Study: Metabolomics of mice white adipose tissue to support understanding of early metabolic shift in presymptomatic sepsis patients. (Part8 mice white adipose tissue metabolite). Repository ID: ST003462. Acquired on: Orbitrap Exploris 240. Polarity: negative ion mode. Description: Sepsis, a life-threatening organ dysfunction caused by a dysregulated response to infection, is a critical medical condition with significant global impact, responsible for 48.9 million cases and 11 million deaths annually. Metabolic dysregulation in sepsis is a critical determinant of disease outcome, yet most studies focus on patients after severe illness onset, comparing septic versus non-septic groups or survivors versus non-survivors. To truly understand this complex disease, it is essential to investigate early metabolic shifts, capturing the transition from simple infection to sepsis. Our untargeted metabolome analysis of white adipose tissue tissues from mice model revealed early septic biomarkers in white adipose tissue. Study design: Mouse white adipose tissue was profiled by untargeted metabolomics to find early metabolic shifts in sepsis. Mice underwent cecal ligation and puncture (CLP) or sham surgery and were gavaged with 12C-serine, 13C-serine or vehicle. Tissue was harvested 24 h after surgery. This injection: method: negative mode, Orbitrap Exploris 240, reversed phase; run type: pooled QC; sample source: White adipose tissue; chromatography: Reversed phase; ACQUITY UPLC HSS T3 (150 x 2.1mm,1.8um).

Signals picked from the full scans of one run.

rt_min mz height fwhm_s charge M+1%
9.82 214.926 3.2e4 5 - -
9.85 223.901 1.1e5 5 - -
9.85 541.824 4.2e4 25 - -
9.85 538.801 3.4e4 23 - -
9.85 582.881 3.3e4 6 - -
9.86 219.951 9.8e4 3 - -
9.86 224.909 5.2e4 53 - -
9.86 228.897 3.9e4 12 - -
9.86 166.994 3.9e4 5 - -
9.86 133.904 3.6e4 90 - -
9.86 350.858 3.5e4 5 - -
9.86 246.908 3.4e4 8 - -
9.88 657.749 4.9e4 38 - -
9.88 266.896 4.8e4 10 - -
9.88 174.952 4.0e4 32 - -
9.88 522.776 3.8e4 6 - -
9.88 355.850 3.7e4 33 - -
9.88 216.870 3.6e4 11 - -
9.88 553.876 3.3e4 32 - -
9.88 186.114 3.2e4 3 - -
9.90 223.901 9.2e4 7 - -
9.90 102.934 7.9e4 4 - -
9.90 489.825 5.0e4 98 - -
9.90 672.780 4.3e4 56 - -
9.91 157.863 4.0e4 3 - -
9.91 176.949 3.9e4 26 - -
9.91 550.799 3.8e4 9 - -
9.93 118.993 3.4e4 27 - -
9.93 181.907 3.2e4 10 - -
9.94 209.919 5.6e4 4 - -
9.94 251.938 4.2e4 85 - -
9.94 202.929 3.9e4 12 - -
9.94 756.740 3.7e4 5 - -
9.94 790.696 3.5e4 18 - -
9.96 102.934 6.4e4 3 - -
9.96 624.707 5.8e4 32 - -
9.96 294.880 4.9e4 65 - -
9.96 380.922 4.5e4 182 - -
9.96 492.794 3.9e4 6 - -
9.96 488.780 3.4e4 4 - -
9.96 312.837 3.3e4 5 - -
9.96 451.808 3.3e4 21 - -
9.97 104.929 4.9e4 77 - -
9.98 576.861 3.4e4 4 - -
9.99 619.017 8.2e4 3 - -
9.99 437.814 3.6e4 11 - -
10.00 585.981 6.3e4 3 - -
10.00 321.872 3.9e4 11 - -
10.01 219.951 1.1e5 21 - -
10.01 212.921 5.9e4 46 - -
10.01 365.884 3.5e4 13 - -
10.01 468.816 3.4e4 18 - -
10.02 588.331 7.3e4 5 - -
10.02 384.874 4.4e4 39 - -
10.02 309.857 4.4e4 135 - -
10.02 553.118 3.8e4 9 - -
10.02 208.977 3.6e4 7 - -
10.02 174.865 3.3e4 7 - -
10.03 564.331 1.8e5 4 1 25
10.03 475.175 5.4e4 8 - -
10.03 160.893 4.8e4 134 - -
10.03 624.755 4.6e4 90 - -
10.03 262.858 4.2e4 9 - -
10.03 149.004 4.1e4 8 - -
10.03 156.895 3.6e4 33 - -
10.03 342.825 3.3e4 7 - -
10.03 159.887 3.2e4 23 - -
10.04 407.188 1.4e5 5 - -
10.04 390.098 6.1e4 3 - -
10.04 485.130 5.9e4 6 - -
10.04 424.178 5.8e4 5 - -
10.04 318.070 4.5e4 3 - -
10.04 414.851 3.9e4 59 - -
10.04 189.940 3.9e4 9 - -
10.04 689.094 3.8e4 3 - -
10.04 621.106 3.8e4 4 - -
10.05 341.076 7.1e4 4 - -
10.05 330.827 3.7e4 26 - -
10.05 366.090 3.5e4 3 - -
10.05 128.871 3.3e4 16 - -
10.06 370.041 4.4e4 3 - -
10.06 147.942 3.5e4 15 - -
10.08 544.818 4.8e4 37 - -
10.08 417.850 3.9e4 19 - -
10.08 306.908 3.8e4 40 - -
10.09 284.878 3.9e4 38 - -
10.09 244.884 3.8e4 22 - -
10.09 285.853 3.7e4 16 - -
10.09 89.941 3.3e4 15 - -
10.11 200.859 1.1e5 3 - -
10.11 102.934 8.5e4 15 - -
10.11 241.914 7.9e4 13 - -
10.11 201.867 5.7e4 13 - -
10.11 114.949 4.2e4 5 - -
10.11 171.947 4.2e4 45 - -
10.11 260.902 4.2e4 6 - -
10.12 218.952 4.6e4 55 - -
10.12 302.874 4.2e4 54 - -
10.12 556.720 4.0e4 78 - -
10.12 496.790 4.0e4 106 - -
10.12 132.923 3.9e4 24 - -
10.12 517.779 3.8e4 18 - -
10.12 407.879 3.6e4 32 - -
10.12 611.718 3.6e4 6 - -
10.12 179.903 3.6e4 10 - -
10.12 190.923 3.3e4 5 - -
10.12 180.919 3.2e4 13 - -
10.13 223.901 1.4e5 32 - -
10.13 199.887 4.5e4 7 - -
10.13 673.742 3.7e4 48 - -
10.13 220.945 3.5e4 12 - -
10.14 251.915 3.9e4 20 - -
10.14 348.839 3.5e4 8 - -
10.15 538.801 4.1e4 14 - -
10.15 204.974 3.5e4 14 - -
10.16 778.710 3.6e4 4 - -
10.17 157.863 3.8e4 6 - -
10.17 162.933 3.6e4 13 - -
10.17 199.851 3.4e4 13 - -
10.19 324.835 5.4e4 54 - -
10.19 155.897 4.9e4 154 - -
10.19 557.870 3.6e4 11 - -
10.19 541.824 3.5e4 13 - -
10.19 206.855 3.3e4 37 - -
10.19 466.796 3.2e4 15 - -
10.20 256.868 4.0e4 50 - -
10.20 178.904 3.7e4 50 - -
10.20 141.936 3.5e4 10 - -
10.20 146.884 3.3e4 3 - -
10.22 184.890 3.7e4 62 - -
10.23 308.864 4.6e4 11 - -
10.23 426.103 3.4e4 15 - -
10.23 679.705 3.3e4 7 - -
10.24 175.962 4.9e4 39 - -
10.24 672.780 4.6e4 21 - -
10.24 357.922 3.2e4 9 - -
10.26 127.942 6.0e4 130 - -
10.26 114.949 5.3e4 12 - -
10.28 598.854 4.5e4 18 - -
10.28 494.817 3.3e4 9 - -
10.30 515.823 5.1e4 61 - -
10.30 362.941 4.6e4 96 - -
10.30 654.806 4.3e4 43 - -
10.30 464.164 3.5e4 31 - -
10.31 355.849 4.1e4 14 - -
10.32 199.887 4.7e4 28 - -
10.32 176.949 4.2e4 20 - -
10.32 474.781 4.2e4 101 - -
10.32 434.153 3.7e4 5 - -
10.32 678.796 3.6e4 16 - -
10.32 365.884 3.3e4 17 - -
10.32 452.923 3.2e4 15 - -
10.33 219.951 1.0e5 16 - -
10.33 333.864 4.0e4 41 - -
10.33 131.944 3.8e4 38 - -
10.33 538.801 3.6e4 30 - -
10.33 507.876 3.6e4 19 - -
10.33 766.694 3.4e4 6 - -
10.34 209.919 4.8e4 8 - -
10.34 327.906 3.8e4 40 - -
10.34 519.778 3.5e4 28 - -
10.34 191.946 3.5e4 7 - -
10.35 669.750 4.5e4 55 - -
10.35 530.792 3.4e4 20 - -
10.36 498.784 5.3e4 14 - -
10.36 271.874 4.6e4 77 - -
10.36 539.825 3.5e4 22 - -
10.36 214.880 3.4e4 7 - -
10.36 557.871 3.4e4 4 - -
10.37 417.849 3.9e4 25 - -
10.37 101.981 3.6e4 14 - -
10.37 276.896 3.3e4 17 - -
10.38 136.906 4.3e4 89 - -
10.38 535.807 3.3e4 22 - -
10.39 348.839 3.5e4 29 - -
10.39 181.907 3.3e4 11 - -
10.40 617.768 4.5e4 43 - -
10.40 146.884 3.7e4 11 - -
10.42 83.931 4.6e4 59 - -
10.42 522.776 3.6e4 32 - -
10.42 159.887 3.2e4 26 - -
10.43 188.888 5.0e4 224 - -
10.43 394.817 3.8e4 9 - -
10.43 218.868 3.7e4 7 - -
10.43 611.717 3.2e4 7 - -
10.44 367.877 4.2e4 9 - -
10.44 238.858 3.8e4 23 - -
10.45 624.755 4.6e4 48 - -
10.45 124.891 4.2e4 47 - -
10.45 130.984 4.1e4 65 - -
10.45 403.849 3.5e4 24 - -
10.45 89.941 3.4e4 18 - -
10.45 221.842 3.3e4 15 - -
10.45 778.711 3.2e4 3 - -
10.46 556.720 3.6e4 12 - -
10.46 673.742 3.6e4 13 - -
10.46 550.800 3.3e4 9 - -
10.47 102.934 8.6e4 15 - -
10.47 233.890 3.8e4 72 - -
10.48 223.901 1.1e5 9 - -
10.48 147.942 3.4e4 7 - -
10.49 738.767 5.9e4 66 - -
10.49 624.707 4.1e4 89 - -
10.49 178.904 4.0e4 28 - -
10.49 182.902 3.5e4 12 - -
10.49 241.914 3.5e4 3 - -
10.49 355.849 3.3e4 27 - -
10.50 219.951 1.2e5 12 - -
10.50 544.818 4.4e4 22 - -
10.51 518.831 4.6e4 53 - -
10.51 203.074 3.4e4 20 - -
10.51 538.826 3.3e4 28 - -
10.52 172.894 3.8e4 30 - -
10.52 284.878 3.4e4 6 - -
10.52 451.808 3.3e4 22 - -
10.54 462.878 7.4e4 74 - -
10.54 102.933 7.0e4 3 - -
10.54 405.848 4.2e4 6 - -
10.54 266.896 3.5e4 47 - -
10.55 464.803 4.5e4 51 - -
10.55 468.816 4.1e4 21 - -
10.55 141.936 3.4e4 26 - -
10.57 349.903 4.9e4 198 - -
10.57 147.939 4.1e4 31 - -
10.57 398.887 3.3e4 30 - -
10.59 219.950 1.1e5 8 - -
10.59 294.954 4.5e4 82 - -
10.59 384.874 3.9e4 19 - -
10.60 312.837 4.6e4 20 - -
10.60 182.902 4.3e4 29 - -
10.60 690.749 4.2e4 24 - -
10.60 305.870 3.5e4 77 - -
10.60 324.908 3.3e4 12 - -
10.61 469.284 1.9e5 5 1 26
10.61 187.097 3.6e4 15 - -
10.62 766.695 3.7e4 3 - -
10.63 118.993 3.6e4 49 - -
10.65 101.981 4.7e4 34 - -
10.65 426.103 4.4e4 7 - -
10.65 860.677 3.6e4 17 - -
10.65 678.797 3.4e4 3 - -
10.66 428.101 3.9e4 5 - -
10.66 778.711 3.5e4 18 - -
10.66 330.827 3.2e4 5 - -
10.67 257.920 5.1e4 58 - -
10.67 285.853 4.0e4 11 - -
10.67 321.872 3.5e4 20 - -
10.67 260.902 3.3e4 26 - -
10.68 318.798 5.5e4 18 - -
10.69 172.894 3.5e4 12 - -
10.70 514.894 5.1e4 220 - -
10.70 114.949 3.2e4 22 - -
10.71 591.762 3.8e4 4 - -
10.71 594.838 3.8e4 9 - -
10.71 306.908 3.5e4 19 - -
10.71 344.864 3.5e4 16 - -
10.71 132.923 3.5e4 39 - -
10.71 147.942 3.5e4 14 - -
10.71 679.704 3.4e4 16 - -
10.72 357.922 4.0e4 22 - -
10.72 330.899 3.9e4 34 - -
10.72 343.893 3.6e4 17 - -
10.73 513.311 1.1e5 5 - -
10.73 672.780 4.7e4 59 - -
10.73 507.876 4.0e4 20 - -
10.74 102.934 8.9e4 13 - -
10.74 157.863 3.8e4 27 - -
10.74 539.825 3.6e4 10 - -
10.74 186.853 3.2e4 5 - -
10.75 488.779 3.3e4 15 - -
10.77 259.872 4.1e4 23 - -
10.77 171.947 3.7e4 9 - -
10.77 202.929 3.4e4 6 - -
10.78 200.859 9.3e4 4 - -
10.78 312.836 7.5e4 5 - -
10.78 201.867 5.8e4 26 - -
10.78 669.749 4.0e4 36 - -
10.78 365.884 3.6e4 9 - -
10.78 290.890 3.3e4 6 - -
10.79 102.934 8.0e4 16 - -
10.79 384.874 4.1e4 34 - -
10.79 319.890 3.8e4 52 - -
10.80 556.720 4.2e4 51 - -
10.81 302.874 3.8e4 14 - -
10.82 321.211 9.6e4 5 - -
10.82 330.827 3.8e4 16 - -
10.82 306.859 3.3e4 7 - -
10.84 557.337 7.1e4 4 - -
10.84 86.947 4.6e4 7 - -
10.84 530.792 4.4e4 17 - -
10.84 515.823 4.2e4 3 - -
10.84 285.853 3.6e4 17 - -
10.84 246.908 3.5e4 10 - -
10.84 314.848 3.3e4 14 - -
10.85 219.951 1.2e5 14 - -
10.85 524.775 5.2e4 32 - -
10.85 159.008 3.3e4 13 - -
10.85 218.867 3.3e4 5 - -
10.87 147.939 4.2e4 6 - -
10.87 756.740 3.8e4 43 - -
10.87 244.884 3.3e4 9 - -
10.88 223.901 1.5e5 35 - -
10.88 209.919 4.1e4 7 - -
10.88 450.842 3.9e4 27 - -
10.88 517.779 3.9e4 71 - -
10.88 89.941 3.7e4 11 - -
10.89 690.749 4.1e4 13 - -
10.89 146.884 3.8e4 19 - -
10.89 464.164 3.6e4 24 - -
10.89 414.851 3.4e4 45 - -
10.90 228.897 3.8e4 22 - -
10.91 349.867 6.1e4 45 - -
10.91 594.838 3.8e4 23 - -
10.91 191.946 3.6e4 8 - -
10.92 162.933 3.5e4 8 - -
10.92 550.799 3.4e4 19 - -
10.93 173.876 3.9e4 34 - -
10.93 222.841 3.6e4 21 - -
10.93 262.858 3.2e4 7 - -
10.94 496.790 4.0e4 14 - -
10.94 398.887 3.3e4 7 - -
10.95 601.363 5.2e4 4 - -
10.95 203.074 3.4e4 20 - -
10.96 519.778 4.7e4 37 - -
10.96 251.938 4.6e4 71 - -
10.96 266.896 4.0e4 13 - -
10.96 193.997 3.9e4 7 - -
10.96 451.808 3.4e4 5 - -
10.98 553.876 3.4e4 7 - -
10.98 330.900 3.3e4 3 - -
10.99 477.778 3.9e4 6 - -
10.99 507.876 3.2e4 5 - -
11.00 219.951 1.0e5 6 - -
11.01 212.921 5.5e4 14 - -
11.01 256.868 4.1e4 15 - -
11.01 284.878 4.1e4 21 - -
11.01 132.923 3.3e4 13 - -
11.02 617.767 3.8e4 28 - -
11.02 525.772 3.4e4 7 - -
11.03 342.854 5.0e4 92 - -
11.03 357.922 4.9e4 20 - -
11.03 191.946 4.8e4 12 - -
11.03 231.871 4.7e4 66 - -
11.03 154.974 3.9e4 14 - -
11.03 860.678 3.6e4 6 - -
11.03 178.961 3.5e4 5 - -
11.03 190.923 3.2e4 9 - -
11.04 678.796 4.6e4 22 - -
11.04 233.890 4.1e4 61 - -
11.04 535.807 3.8e4 33 - -
11.04 778.711 3.7e4 7 - -
11.05 328.890 3.6e4 8 - -
11.05 641.777 3.6e4 4 - -
11.06 598.854 4.0e4 40 - -
11.06 271.228 3.3e4 3 - -
11.06 667.704 3.2e4 11 - -
11.07 318.798 4.2e4 33 - -
11.08 173.876 3.8e4 14 - -
11.08 112.988 3.4e4 4 - -
11.10 566.347 9.2e4 5 - -
11.10 219.951 9.0e4 3 - -
11.11 251.915 3.6e4 20 - -
11.12 156.895 3.5e4 49 - -
11.12 166.921 3.5e4 5 - -
11.12 426.103 3.5e4 11 - -
11.13 324.908 3.3e4 5 - -
11.14 102.934 8.1e4 12 - -
11.14 172.893 4.2e4 16 - -
11.15 219.950 8.7e4 3 - -
11.15 515.823 5.2e4 49 - -
11.15 308.864 4.7e4 46 - -
11.15 790.695 4.0e4 26 - -
11.15 464.803 3.8e4 28 - -
11.15 285.853 3.3e4 6 - -
11.16 348.839 3.9e4 55 - -
11.16 417.849 3.5e4 8 - -
11.16 189.940 3.2e4 7 - -
11.17 100.953 4.3e4 8 - -
11.17 147.942 3.8e4 26 - -
11.17 305.910 3.6e4 6 - -
11.17 238.858 3.5e4 24 - -
11.17 483.792 3.4e4 19 - -
11.17 398.887 3.4e4 23 - -
11.17 276.896 3.3e4 9 - -
11.18 365.884 4.2e4 34 - -
11.18 159.887 3.6e4 32 - -
11.19 274.960 4.5e4 154 - -
11.19 214.880 3.6e4 10 - -
11.19 347.841 3.3e4 9 - -
11.20 518.831 4.2e4 57 - -
11.20 372.900 3.8e4 13 - -
11.20 302.874 3.7e4 13 - -
11.22 576.863 4.4e4 94 - -
11.22 256.920 3.9e4 9 - -
11.22 246.908 3.6e4 13 - -
11.22 594.838 3.5e4 5 - -
11.23 205.014 6.5e4 43 - -
11.23 321.872 3.8e4 22 - -
11.23 468.816 3.8e4 28 - -
11.23 290.890 3.4e4 9 - -
